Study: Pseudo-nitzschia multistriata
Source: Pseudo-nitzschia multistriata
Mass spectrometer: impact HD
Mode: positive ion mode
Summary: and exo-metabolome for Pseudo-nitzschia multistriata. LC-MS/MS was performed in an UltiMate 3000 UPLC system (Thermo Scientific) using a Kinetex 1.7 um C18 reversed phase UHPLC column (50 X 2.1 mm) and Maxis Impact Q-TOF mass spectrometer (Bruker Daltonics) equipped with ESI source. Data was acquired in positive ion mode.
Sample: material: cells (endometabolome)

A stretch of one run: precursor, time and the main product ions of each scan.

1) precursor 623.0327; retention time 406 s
269.9182 [4]
287.9342 [7]
289.9280 [4]
289.9899 [5]
291.9231 [4]
309.9381 [4]
311.9355 [4]
329.9454 [5]
331.9380 [5]
333.9410 [4]
351.9491 [9]
352.9355 [4]
353.9434 [4]
391.9712 [5]
393.9629 [21]
395.9595 [4]
413.9695 [18]
415.9655 [15]
455.9799 [24]
457.9770 [8]
475.9908 [22]
477.9853 [38]
478.9840 [7]
520.0015 [4]
540.0022 [99]
541.0039 [6]
558.0142 [29]
623.0322 [100]

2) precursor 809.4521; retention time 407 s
144.0511 [3]
151.1279 [3]
184.0497 [27]
195.0787 [3]
345.1884 [4]
347.2084 [4]
351.2409 [5]
353.2578 [9]
491.2207 [3]
551.3353 [3]
577.2680 [3]
579.2769 [4]
581.4089 [5]
583.4318 [100]
584.4341 [36]
585.4490 [6]
806.4245 [4]
807.4167 [4]
809.4514 [28]

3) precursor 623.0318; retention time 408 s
125.9615 [4]
206.9497 [4]
243.9238 [4]
245.9184 [6]
269.9227 [4]
287.9322 [6]
289.9304 [6]
291.9273 [5]
309.9396 [5]
311.9359 [4]
331.9430 [16]
351.9503 [11]
393.9612 [15]
411.9733 [4]
413.9715 [11]
414.9594 [4]
415.9636 [10]
416.9497 [5]
455.9833 [17]
457.9770 [8]
475.9902 [18]
476.9919 [5]
477.9844 [45]
478.9878 [6]
540.0034 [96]
541.0059 [10]
558.0146 [37]
623.0328 [100]

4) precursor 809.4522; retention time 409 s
150.0625 [4]
169.0220 [3]
184.0509 [14]
198.9490 [3]
285.1227 [3]
313.2527 [3]
345.1895 [7]
346.1904 [3]
353.2535 [7]
355.2617 [3]
473.2479 [3]
571.2003 [2]
579.2852 [5]
581.4188 [3]
583.4309 [100]
584.4364 [37]
585.4388 [6]
806.4514 [3]
807.4327 [3]
809.4589 [15]

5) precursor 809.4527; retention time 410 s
145.1034 [4]
184.0499 [15]
248.9891 [2]
327.1757 [3]
345.1969 [4]
352.2418 [2]
353.2543 [3]
354.2614 [3]
577.2654 [3]
579.2822 [7]
582.4088 [3]
583.4348 [100]
584.4367 [31]
585.4379 [9]
806.4216 [3]
807.4321 [3]
809.4554 [15]

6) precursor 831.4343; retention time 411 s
165.0888 [13]
166.0743 [21]
169.1478 [5]
184.0507 [11]
283.0079 [4]
399.2344 [5]
575.1850 [9]
581.2290 [5]
583.2556 [12]
584.2537 [4]
607.3886 [4]
609.4428 [32]
610.4484 [4]
829.4166 [8]
831.4350 [100]

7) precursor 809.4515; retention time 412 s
143.0965 [3]
184.0494 [10]
185.0530 [5]
198.9556 [4]
230.9765 [3]
248.9921 [3]
305.1956 [4]
345.1904 [6]
346.1959 [3]
353.2620 [8]
354.2601 [5]
551.3298 [3]
579.2708 [7]
580.2903 [3]
581.4208 [6]
582.4280 [3]
583.4327 [100]
584.4337 [42]
585.4454 [7]
807.4365 [4]
809.4454 [21]

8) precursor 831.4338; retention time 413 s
125.0559 [5]
166.0702 [18]
173.0557 [5]
184.0500 [12]
270.9719 [7]
285.2281 [4]
288.9754 [3]
389.2609 [3]
399.2430 [7]
549.4853 [4]
551.3192 [4]
575.1896 [12]
577.1938 [6]
581.2378 [4]
583.2542 [15]
584.2418 [5]
609.4522 [42]
610.4424 [12]
829.4377 [5]
829.6470 [3]
831.4332 [100]

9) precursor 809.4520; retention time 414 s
184.0497 [12]
185.0568 [8]
195.0811 [4]
198.9510 [3]
209.0925 [3]
311.2492 [3]
325.2204 [3]
341.0378 [3]
345.1918 [8]
346.1949 [4]
353.2512 [10]
411.1986 [3]
543.4477 [4]
555.2176 [3]
571.2355 [4]
572.2187 [3]
580.2862 [4]
581.4175 [11]
583.4332 [100]
584.4310 [34]
585.4408 [10]
806.4150 [3]
807.4276 [5]
809.4536 [21]

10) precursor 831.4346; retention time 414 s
124.0574 [4]
165.0818 [4]
166.0709 [27]
169.1483 [6]
173.0540 [6]
184.0492 [25]
267.1010 [3]
270.9750 [4]
272.9724 [3]
325.2182 [5]
551.2578 [5]
575.1909 [14]
581.2465 [4]
583.2510 [11]
584.2589 [7]
609.4467 [46]
610.4600 [6]
829.4146 [4]
831.4345 [100]

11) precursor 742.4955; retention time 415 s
80.0117 [12]
83.0241 [6]
123.0098 [4]
153.0282 [4]
194.9810 [100]
323.1319 [4]
431.2203 [5]
495.2521 [19]
496.2725 [8]
547.4784 [4]
549.4823 [13]
551.3218 [22]
552.3342 [10]
569.4463 [5]
571.4714 [6]
607.3838 [17]
608.3981 [11]
663.4535 [10]
664.4552 [6]

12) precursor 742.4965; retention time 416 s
80.0129 [15]
176.9666 [7]
184.0538 [5]
194.9803 [100]
195.9818 [7]
223.0755 [5]
439.1976 [9]
487.2393 [9]
495.2646 [12]
496.2666 [9]
546.4579 [5]
547.4741 [10]
549.4923 [13]
550.4860 [7]
551.3262 [38]
552.3339 [6]
571.4708 [17]
607.3841 [16]
608.4103 [7]
663.4521 [11]
664.4582 [9]

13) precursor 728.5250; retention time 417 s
123.0080 [3]
184.0497 [100]
185.0488 [2]
194.9787 [4]
237.0914 [3]
267.1021 [3]
363.1685 [3]
495.2574 [2]
496.2637 [5]
497.2805 [2]
498.2720 [2]
547.4758 [3]
552.3228 [4]
555.3353 [3]
665.4570 [4]
685.4382 [83]
686.4404 [42]
687.4516 [11]
726.4659 [3]
728.5211 [3]

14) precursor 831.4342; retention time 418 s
124.0562 [4]
165.0883 [8]
166.0738 [19]
167.0772 [5]
184.0478 [7]
211.0719 [5]
311.2459 [5]
397.1811 [4]
575.1895 [18]
576.1833 [4]
583.2566 [9]
607.4261 [5]
609.4510 [34]
610.4492 [13]
829.4329 [5]
831.4337 [100]

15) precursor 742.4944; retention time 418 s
192.9666 [6]
194.9816 [100]
440.1960 [6]
495.2578 [27]
496.2672 [10]
545.4517 [4]
549.4817 [10]
550.4839 [9]
551.3252 [22]
551.4898 [5]
552.3253 [10]
567.4262 [6]
607.3833 [22]
608.3915 [10]
663.4584 [5]
665.4679 [4]
738.5128 [4]
740.4714 [5]

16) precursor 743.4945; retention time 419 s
80.0115 [7]
81.0147 [7]
194.9800 [100]
237.2038 [5]
397.1687 [5]
431.2173 [5]
439.1978 [8]
495.2626 [37]
496.2688 [5]
549.4872 [13]
551.3268 [27]
552.3381 [17]
553.3355 [7]
569.4575 [8]
607.3885 [29]
608.3871 [9]
663.4564 [12]
741.4692 [9]

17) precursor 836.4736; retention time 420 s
172.0792 [5]
173.0538 [14]
184.0523 [6]
193.0604 [5]
285.2219 [6]
325.2066 [5]
399.2354 [11]
551.2418 [5]
609.4471 [100]
610.4537 [49]
611.4467 [11]
833.4535 [13]
834.4337 [5]
836.4769 [12]

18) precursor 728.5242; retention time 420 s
99.0109 [4]
124.9686 [5]
133.0676 [4]
184.0495 [100]
185.0503 [7]
194.9793 [6]
209.0587 [3]
221.0959 [3]
369.1854 [4]
496.2669 [4]
497.2657 [4]
553.3242 [5]
609.3988 [5]
685.4352 [89]
686.4385 [63]
687.4417 [14]
688.4495 [4]
703.4534 [3]
726.4537 [3]

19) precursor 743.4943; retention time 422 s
80.0121 [11]
95.0514 [5]
181.0580 [5]
194.9803 [100]
311.1362 [6]
311.2484 [5]
367.1566 [5]
415.1974 [5]
495.2639 [33]
496.2607 [8]
546.4615 [7]
547.4803 [7]
549.4829 [12]
551.3280 [24]
569.4621 [4]
571.4662 [11]
607.3866 [10]
608.3885 [5]
663.4535 [8]
741.4674 [6]

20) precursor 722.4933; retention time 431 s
147.0882 [2]
295.1418 [2]
311.2497 [4]
313.2601 [3]
383.1315 [3]
399.1902 [2]
439.1965 [18]
440.2019 [3]
495.2605 [99]
496.2647 [24]
497.2703 [5]
547.4642 [2]
548.4773 [2]
549.4841 [7]
550.4760 [4]
551.3283 [100]
552.3312 [39]
553.3393 [4]
607.3905 [78]
608.3945 [30]
609.4025 [2]
663.3776 [2]
663.4545 [36]
664.4588 [18]
665.4495 [2]
685.4402 [43]
686.4415 [6]
719.4698 [2]

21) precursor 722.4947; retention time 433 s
123.0101 [2]
237.1955 [3]
327.0603 [4]
363.1696 [3]
364.1750 [3]
381.2260 [2]
383.1306 [5]
439.1967 [23]
440.2017 [5]
495.2625 [88]
496.2644 [37]
497.2790 [5]
547.4744 [5]
549.4900 [13]
550.4965 [6]
551.3254 [100]
551.4900 [3]
552.3280 [34]
553.3394 [11]
607.3887 [91]
608.3949 [38]
609.3962 [9]
663.4539 [37]
664.4624 [15]
665.4686 [5]
685.4370 [35]
686.4389 [14]
719.4834 [3]

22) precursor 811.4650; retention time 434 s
194.9821 [5]
198.9535 [9]
209.0576 [6]
230.9728 [6]
267.1069 [6]
341.0380 [7]
347.2014 [7]
351.2405 [5]
353.2587 [19]
556.2243 [10]
579.2705 [8]
580.2964 [6]
583.4365 [52]
584.4411 [37]
585.4462 [100]
586.4567 [26]
587.4581 [5]
808.4382 [27]
809.4497 [32]
811.4639 [16]

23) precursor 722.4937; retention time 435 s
123.0483 [3]
138.0369 [3]
209.0507 [3]
267.1064 [3]
363.1628 [6]
439.1950 [13]
440.2025 [3]
486.7288 [3]
495.2605 [94]
496.2671 [34]
497.2635 [8]
547.4706 [5]
548.4744 [3]
549.4882 [13]
550.4924 [7]
551.3278 [100]
551.4881 [3]
552.3294 [40]
553.3322 [8]
607.3906 [85]
608.3952 [36]
609.3994 [6]
636.4057 [3]
663.4529 [41]
664.4591 [18]
665.4481 [3]
685.4375 [59]
686.4395 [13]

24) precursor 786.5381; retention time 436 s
122.0654 [100]
123.0655 [11]
124.0549 [26]
125.0375 [6]
194.9800 [86]
197.0547 [5]
248.9833 [6]
285.2290 [8]
311.2387 [5]
325.2201 [8]
349.2357 [6]
350.2262 [7]
367.1640 [6]
495.2583 [26]
496.2696 [9]
551.3240 [32]
552.3286 [10]
559.4313 [55]
560.4393 [16]
595.4812 [10]
597.4866 [7]
607.3911 [15]
608.3985 [16]
617.4506 [35]
618.4566 [7]
663.4551 [14]
783.4348 [12]
784.4396 [10]

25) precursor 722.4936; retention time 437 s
123.0103 [3]
147.0887 [3]
151.0456 [2]
311.2496 [2]
381.1880 [2]
439.1976 [16]
495.2626 [81]
496.2657 [35]
497.2672 [4]
547.4655 [5]
549.4883 [9]
550.4933 [4]
551.3261 [100]
552.3275 [36]
553.3305 [8]
554.3398 [3]
607.3884 [61]
608.3953 [26]
609.3967 [7]
663.4534 [33]
664.4584 [14]
665.4620 [10]
685.4349 [50]
686.4492 [9]
719.4707 [3]

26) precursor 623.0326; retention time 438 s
251.1159 [3]
289.9303 [5]
291.9238 [3]
331.9409 [10]
336.9403 [4]
351.9548 [4]
353.9494 [6]
391.9684 [4]
393.9635 [15]
394.9617 [5]
395.9531 [4]
413.9707 [9]
415.9653 [9]
416.9496 [4]
455.9832 [16]
456.9809 [3]
457.9756 [5]
475.9892 [21]
476.9873 [7]
477.9832 [37]
538.0172 [3]
540.0022 [64]
541.0023 [7]
558.0139 [32]
559.0120 [5]
621.4237 [4]
623.0323 [100]

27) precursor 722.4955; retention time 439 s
135.0836 [2]
181.0647 [2]
184.0478 [2]
196.0793 [2]
237.0831 [3]
311.2426 [5]
325.1550 [3]
439.1974 [17]
440.2018 [2]
495.2621 [100]
496.2647 [29]
497.2671 [6]
521.4608 [2]
547.4688 [4]
548.4683 [3]
549.4883 [14]
551.3275 [74]
552.3295 [25]
553.3326 [10]
607.3901 [67]
608.3939 [31]
609.4008 [7]
663.4552 [34]
664.4554 [14]
665.4669 [3]
685.4398 [53]
686.4427 [10]

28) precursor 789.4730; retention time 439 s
122.0654 [12]
124.0548 [27]
125.0594 [9]
192.9619 [6]
194.9806 [100]
285.2301 [4]
479.2191 [6]
495.2585 [12]
496.2659 [10]
536.2383 [5]
551.3261 [16]
552.3274 [11]
560.4252 [5]
607.3910 [25]
608.3988 [9]
609.4061 [4]
617.4479 [13]
618.4493 [10]
619.4691 [4]
663.4593 [12]
664.4592 [6]
789.4655 [9]

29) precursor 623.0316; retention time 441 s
237.0996 [4]
245.9191 [6]
247.9130 [4]
254.9127 [4]
270.9741 [4]
285.9361 [4]
289.9254 [5]
290.9123 [4]
329.9490 [5]
331.9436 [8]
351.9500 [10]
352.9300 [5]
393.9645 [15]
395.9590 [5]
413.9675 [17]
415.9683 [20]
416.9483 [6]
455.9816 [17]
457.9795 [4]
475.9882 [29]
477.9842 [42]
478.9632 [8]
540.0045 [89]
541.0104 [8]
558.0128 [29]
559.0203 [4]
621.3033 [4]
623.0330 [100]

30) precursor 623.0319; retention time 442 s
125.9617 [5]
245.9216 [9]
247.9141 [4]
289.9284 [8]
331.9420 [8]
349.9539 [5]
351.9509 [8]
352.9319 [5]
371.9496 [4]
391.9738 [6]
393.9657 [12]
395.9592 [7]
411.9674 [6]
413.9683 [17]
415.9623 [10]
455.9781 [22]
457.9759 [5]
475.9873 [18]
476.9892 [4]
477.9835 [37]
478.9913 [7]
540.0025 [100]
541.0035 [12]
558.0150 [33]
559.0265 [6]
579.9283 [4]
621.4202 [7]
623.0334 [99]

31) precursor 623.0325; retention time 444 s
247.9113 [4]
274.9126 [6]
285.9373 [5]
287.9342 [6]
292.9058 [4]
331.9348 [7]
333.9366 [5]
351.9507 [9]
353.9469 [4]
354.9237 [4]
371.9590 [4]
373.9596 [6]
393.9637 [19]
395.9656 [8]
413.9664 [14]
415.9677 [11]
433.9930 [5]
455.9912 [7]
457.9729 [5]
475.9864 [14]
476.9916 [5]
477.9820 [33]
540.0037 [95]
541.0040 [7]
558.0146 [35]
621.3494 [4]
621.4222 [10]
623.0317 [100]

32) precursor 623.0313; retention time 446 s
125.9604 [5]
206.9469 [5]
244.9062 [4]
250.8940 [4]
287.9342 [4]
289.9277 [7]
291.9173 [4]
331.9372 [9]
351.9461 [11]
352.9320 [4]
353.9428 [5]
393.9614 [10]
394.9714 [6]
413.9673 [12]
415.9692 [12]
416.9434 [4]
433.9692 [4]
455.9888 [12]
456.9822 [4]
457.9770 [9]
475.9909 [20]
477.9850 [37]
540.0051 [91]
541.0007 [14]
558.0103 [32]
559.0208 [11]
621.4024 [6]
623.0338 [100]

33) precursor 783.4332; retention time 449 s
118.0915 [7]
122.0652 [47]
123.0669 [4]
124.0570 [9]
181.0632 [4]
184.0506 [17]
270.9715 [3]
341.1544 [4]
479.2082 [5]
495.2590 [15]
550.4869 [3]
551.3202 [14]
552.3240 [7]
555.2184 [50]
556.2173 [9]
559.4296 [13]
561.4388 [10]
595.4740 [7]
607.3989 [9]
663.4625 [3]
664.4488 [4]
781.4275 [17]
783.4329 [100]

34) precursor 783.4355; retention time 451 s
118.0901 [7]
122.0648 [38]
123.0095 [3]
123.0643 [4]
124.0549 [28]
184.0482 [5]
194.9772 [4]
221.0963 [3]
273.1623 [8]
329.0209 [3]
411.1816 [3]
439.1914 [3]
453.2804 [3]
495.2624 [12]
550.4857 [4]
551.2498 [3]
551.3262 [12]
555.2217 [32]
556.2202 [11]
559.4287 [7]
560.4324 [4]
561.4430 [12]
607.3823 [15]
608.3957 [3]
663.4546 [6]
664.4715 [5]
781.4238 [5]
783.4324 [100]

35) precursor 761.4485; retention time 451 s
102.0932 [7]
184.0499 [25]
194.9771 [5]
198.9611 [6]
325.2227 [25]
326.2256 [8]
495.2598 [5]
535.4308 [100]
536.4335 [34]
537.4289 [10]
551.2468 [10]
551.3530 [5]
552.3384 [4]
577.4417 [5]
608.3986 [6]
759.4709 [5]
761.4535 [10]

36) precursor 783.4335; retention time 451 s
118.0902 [8]
122.0659 [47]
124.0549 [27]
184.0479 [11]
192.9635 [3]
198.9430 [4]
270.9750 [3]
285.2261 [3]
397.1809 [3]
495.2564 [9]
551.2425 [3]
551.3282 [13]
552.3325 [4]
553.2067 [4]
555.2201 [29]
556.2249 [11]
557.2191 [6]
559.4308 [8]
560.4445 [4]
561.4479 [17]
562.4539 [3]
607.3967 [10]
663.4592 [5]
781.4311 [8]
783.4340 [100]

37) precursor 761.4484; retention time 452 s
102.0932 [4]
179.0836 [4]
184.0494 [27]
248.9858 [4]
325.2251 [14]
341.1436 [5]
385.1746 [4]
533.2351 [5]
535.4308 [100]
536.4354 [28]
537.4338 [4]
551.3276 [6]
552.2530 [8]
552.3264 [6]
758.5684 [4]
761.4557 [13]

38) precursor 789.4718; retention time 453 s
115.0060 [6]
122.0673 [7]
124.0562 [44]
125.0550 [6]
127.0917 [11]
176.9697 [10]
184.0500 [8]
194.9802 [100]
209.0581 [6]
230.9715 [7]
311.1701 [6]
495.2610 [16]
496.2573 [4]
551.2472 [5]
551.3337 [33]
552.3325 [9]
560.4397 [9]
561.4497 [48]
562.4548 [25]
563.4567 [9]
577.2558 [7]
607.3871 [21]
608.3934 [9]
617.4528 [10]
618.4626 [7]
663.4537 [16]
787.4359 [8]
789.4740 [12]

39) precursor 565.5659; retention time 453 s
109.0660 [2]
246.0037 [1]
281.2831 [14]
282.1273 [1]
282.2640 [100]
283.2677 [18]
299.2914 [15]
300.2928 [3]
309.3149 [10]
310.2978 [77]
311.3016 [16]
312.2733 [1]
327.3271 [14]
328.3282 [3]
565.5712 [4]

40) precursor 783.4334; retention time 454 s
118.0909 [5]
122.0666 [29]
123.0707 [10]
124.0553 [25]
139.0455 [4]
184.0501 [12]
209.0557 [5]
238.9731 [3]
269.1143 [3]
285.2285 [4]
349.2156 [3]
381.1751 [3]
495.2574 [11]
496.2642 [3]
551.3217 [8]
552.3409 [5]
553.2059 [4]
555.2222 [35]
556.2232 [7]
557.4142 [4]
559.4277 [7]
560.4377 [5]
561.4477 [16]
562.4511 [7]
607.3886 [13]
663.4483 [6]
781.4297 [11]
783.4325 [100]

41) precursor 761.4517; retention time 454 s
102.0956 [7]
184.0530 [11]
185.0538 [4]
195.0756 [4]
209.0574 [3]
230.9760 [4]
325.2255 [17]
495.2628 [5]
535.4305 [100]
536.4351 [40]
537.4411 [7]
551.2522 [11]
551.3254 [3]
577.4431 [3]
607.3829 [5]
663.4594 [5]

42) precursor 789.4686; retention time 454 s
122.0648 [18]
124.0547 [31]
193.0621 [7]
194.9810 [100]
195.9809 [9]
207.1069 [5]
311.2507 [5]
351.2366 [7]
461.1994 [5]
495.2609 [11]
496.2631 [9]
551.3350 [24]
552.3162 [12]
559.4282 [7]
561.4466 [64]
562.4526 [27]
577.2756 [5]
597.4869 [6]
607.3918 [12]
608.3995 [8]
609.3982 [7]
617.4590 [15]
619.4639 [8]
663.4506 [15]
664.4494 [5]
786.4507 [6]
787.4678 [8]
789.4702 [20]

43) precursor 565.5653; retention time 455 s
123.0506 [1]
145.0697 [1]
279.1414 [1]
281.2801 [13]
282.2643 [100]
283.2674 [19]
284.2690 [1]
291.1083 [2]
299.2928 [16]
300.2954 [3]
309.3121 [16]
310.2964 [83]
311.3009 [21]
312.3036 [3]
327.3229 [15]
328.3295 [2]
364.1710 [1]
565.5678 [3]

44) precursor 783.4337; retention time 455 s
122.0652 [33]
123.0720 [3]
124.0549 [19]
184.0481 [12]
194.9799 [5]
237.0943 [3]
273.1647 [5]
351.2391 [6]
439.1918 [4]
495.2646 [17]
521.4579 [5]
533.2342 [3]
551.2563 [5]
551.3256 [5]
552.3275 [4]
555.2198 [38]
556.2234 [8]
559.4365 [8]
560.4545 [4]
561.4511 [29]
562.4490 [7]
598.5092 [3]
607.3943 [7]
608.3898 [5]
663.4564 [13]
664.4615 [5]
781.4230 [6]
783.4344 [100]

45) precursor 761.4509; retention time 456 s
102.0922 [8]
137.0274 [5]
176.9669 [4]
184.0487 [16]
185.0531 [7]
230.9734 [6]
307.2132 [6]
325.2223 [13]
397.1768 [5]
535.4307 [100]
536.4337 [34]
551.2499 [13]
551.3233 [5]
577.4387 [7]
607.3952 [5]
608.4005 [6]
663.4436 [5]
758.5751 [6]
761.4559 [12]

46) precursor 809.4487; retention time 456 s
88.0763 [6]
123.0097 [5]
184.0474 [7]
195.0783 [5]
198.9482 [4]
353.2537 [4]
555.2172 [13]
556.2220 [8]
581.2328 [9]
583.4319 [21]
584.4418 [7]
585.4515 [26]
586.4486 [6]
807.4401 [22]
809.4492 [100]

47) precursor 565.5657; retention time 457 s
123.0088 [3]
209.0550 [3]
277.1645 [2]
281.2792 [12]
282.2640 [100]
283.2676 [21]
295.1385 [3]
299.2925 [14]
300.2932 [6]
309.3142 [14]
310.2983 [76]
311.3002 [25]
312.3016 [3]
327.3253 [16]
328.3318 [4]
563.3984 [3]

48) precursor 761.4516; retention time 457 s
184.0524 [17]
248.9911 [5]
325.2198 [14]
326.2277 [7]
495.2604 [7]
535.4293 [100]
536.4349 [39]
551.2496 [14]
551.3171 [5]
577.4404 [9]
607.3926 [5]
663.4657 [4]
761.4518 [10]

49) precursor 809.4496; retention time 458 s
184.0473 [6]
200.0817 [4]
453.2105 [4]
554.2012 [5]
555.2195 [24]
556.2130 [4]
573.2209 [4]
579.2222 [6]
581.2346 [9]
583.4356 [5]
584.4334 [9]
585.4478 [21]
586.4493 [4]
807.4319 [16]
809.4481 [100]

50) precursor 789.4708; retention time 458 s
122.0634 [14]
123.0693 [9]
124.0559 [43]
161.0693 [6]
163.0847 [6]
176.9700 [8]
184.0518 [7]
194.9796 [64]
311.2459 [8]
351.2408 [12]
495.2569 [29]
496.2590 [16]
551.3269 [26]
552.3257 [16]
561.4493 [100]
562.4448 [32]
563.4576 [8]
577.2554 [6]
595.4718 [7]
607.3934 [14]
608.3872 [17]
617.3982 [6]
617.4595 [22]
618.4563 [7]
663.4504 [9]
664.4572 [12]
787.4651 [19]
789.4711 [14]

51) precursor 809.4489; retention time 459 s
123.0479 [7]
123.0853 [6]
141.0640 [6]
184.0495 [8]
185.0540 [9]
237.2055 [5]
270.9670 [7]
297.1715 [6]
555.2137 [23]
557.2230 [9]
581.2383 [13]
583.4349 [21]
584.4370 [8]
585.4465 [22]
586.4499 [5]
807.4402 [23]
809.4502 [100]
